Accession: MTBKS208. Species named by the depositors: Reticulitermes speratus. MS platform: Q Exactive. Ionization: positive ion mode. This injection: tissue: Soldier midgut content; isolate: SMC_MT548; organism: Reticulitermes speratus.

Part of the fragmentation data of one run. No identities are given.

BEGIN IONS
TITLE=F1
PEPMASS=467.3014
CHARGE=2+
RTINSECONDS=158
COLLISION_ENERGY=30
73.0291 125
80.0552 115
87.0447 148
87.0808 39
89.0604 999
90.0636 37
91.5918 55
102.0681 125
107.0705 48
124.0807 54
131.0700 39
133.0862 941
134.0893 45
146.0943 41
149.1175 109
155.0991 59
177.1124 313
199.1258 37
221.1381 66
283.1747 37
369.1350 30
END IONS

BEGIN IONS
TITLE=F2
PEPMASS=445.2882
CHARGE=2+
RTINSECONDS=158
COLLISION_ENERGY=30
73.0290 150
73.0655 49
80.0553 69
87.0449 190
87.0810 58
89.0605 924
90.0638 51
90.9772 40
91.5928 163
95.8493 40
96.4721 39
98.5577 40
102.0682 108
107.0710 73
111.1171 45
124.0811 75
131.0705 40
133.0862 999
134.0892 60
139.0726 42
146.0937 62
146.5957 37
147.2414 38
148.5728 35
149.1175 104
155.0990 47
169.0833 38
177.1124 290
184.7635 37
199.9826 46
203.1275 51
221.1387 124
270.8596 43
359.0261 43
382.5379 38
590.2213 51
END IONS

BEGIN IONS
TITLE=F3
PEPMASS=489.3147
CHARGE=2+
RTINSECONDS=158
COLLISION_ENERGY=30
73.0290 108
73.0655 43
80.0551 91
87.0449 203
88.6529 37
89.0604 999
90.0636 51
91.5950 101
102.0682 103
107.0709 74
109.6342 32
124.0812 93
133.0862 822
134.0892 45
146.0940 68
149.1175 131
155.0993 83
175.0973 35
177.1123 271
178.1159 40
199.1262 69
221.1380 67
226.6195 34
421.5999 33
485.3541 43
651.1282 32
705.0047 34
END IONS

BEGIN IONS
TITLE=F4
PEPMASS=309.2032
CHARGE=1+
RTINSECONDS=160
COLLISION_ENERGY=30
56.9916 108
67.0820 137
69.8829 115
76.0224 438
84.0817 223
90.9771 311
101.0599 233
139.0728 414
151.0733 229
224.9271 206
268.9675 173
276.7127 149
309.2047 999
END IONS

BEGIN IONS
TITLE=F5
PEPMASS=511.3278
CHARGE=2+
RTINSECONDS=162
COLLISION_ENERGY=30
73.0290 107
80.0546 65
87.0446 201
89.0605 999
90.9760 68
91.5916 102
93.8270 62
124.0807 84
130.3518 69
133.0862 907
137.2117 62
149.1174 157
155.0997 75
158.6089 62
177.1131 304
362.2838 74
814.6561 83
END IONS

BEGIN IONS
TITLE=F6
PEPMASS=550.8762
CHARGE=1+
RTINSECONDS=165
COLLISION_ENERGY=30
80.0332 160
164.1812 178
212.2328 196
360.0809 196
391.7844 195
422.8018 999
485.8096 299
END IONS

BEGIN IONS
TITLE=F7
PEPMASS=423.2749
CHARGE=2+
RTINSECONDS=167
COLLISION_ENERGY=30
80.0550 124
89.0604 999
90.9771 180
91.5950 380
101.6010 97
124.0808 247
133.0862 872
149.1173 115
172.4799 100
177.1125 299
249.9007 126
271.9713 116
297.8818 113
312.6559 106
325.4038 100
455.3225 114
581.9720 110
651.6177 114
END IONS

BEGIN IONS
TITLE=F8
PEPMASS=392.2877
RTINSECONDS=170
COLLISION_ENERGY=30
149.0235 92
376.2594 999
END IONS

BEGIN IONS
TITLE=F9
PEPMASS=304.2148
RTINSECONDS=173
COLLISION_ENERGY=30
69.0707 267
111.1174 999
112.1206 77
199.1695 70
END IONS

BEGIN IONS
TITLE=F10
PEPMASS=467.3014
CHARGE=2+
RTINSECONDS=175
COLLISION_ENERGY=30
73.0290 110
73.0654 46
80.0553 103
87.0447 155
89.0605 999
90.0636 32
91.5916 52
102.0680 93
107.0709 45
117.0916 39
124.0811 40
131.0706 69
133.0863 809
134.0890 37
146.0936 32
149.1174 70
155.0992 56
177.1124 238
199.1255 45
221.1384 60
283.1741 43
327.2019 45
END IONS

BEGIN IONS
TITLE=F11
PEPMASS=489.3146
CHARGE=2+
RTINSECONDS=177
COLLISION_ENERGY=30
73.0290 64
73.0655 34
74.0323 32
80.0551 76
87.0446 123
89.0604 999
90.0637 37
91.5923 100
102.0681 118
107.0709 45
124.0810 83
131.0703 56
133.0862 734
134.0893 53
146.0941 35
149.1178 152
155.0995 88
177.1127 281
199.1251 43
203.1261 34
221.1378 82
283.1745 40
337.4350 33
418.5329 34
635.1812 30
839.9003 35
END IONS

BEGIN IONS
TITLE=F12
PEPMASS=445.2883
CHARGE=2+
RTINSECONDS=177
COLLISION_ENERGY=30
69.0709 37
73.0291 96
73.0656 35
78.3491 31
80.0551 118
87.0446 129
87.0813 51
89.0605 999
90.0635 40
91.5919 48
102.0684 102
107.0709 71
124.0811 105
131.0706 31
133.0862 726
134.0893 52
146.0939 51
149.1171 135
155.0997 39
164.1046 45
177.1125 285
199.1262 53
203.1268 44
221.1385 57
273.7859 33
283.1741 45
336.8007 39
359.0278 54
END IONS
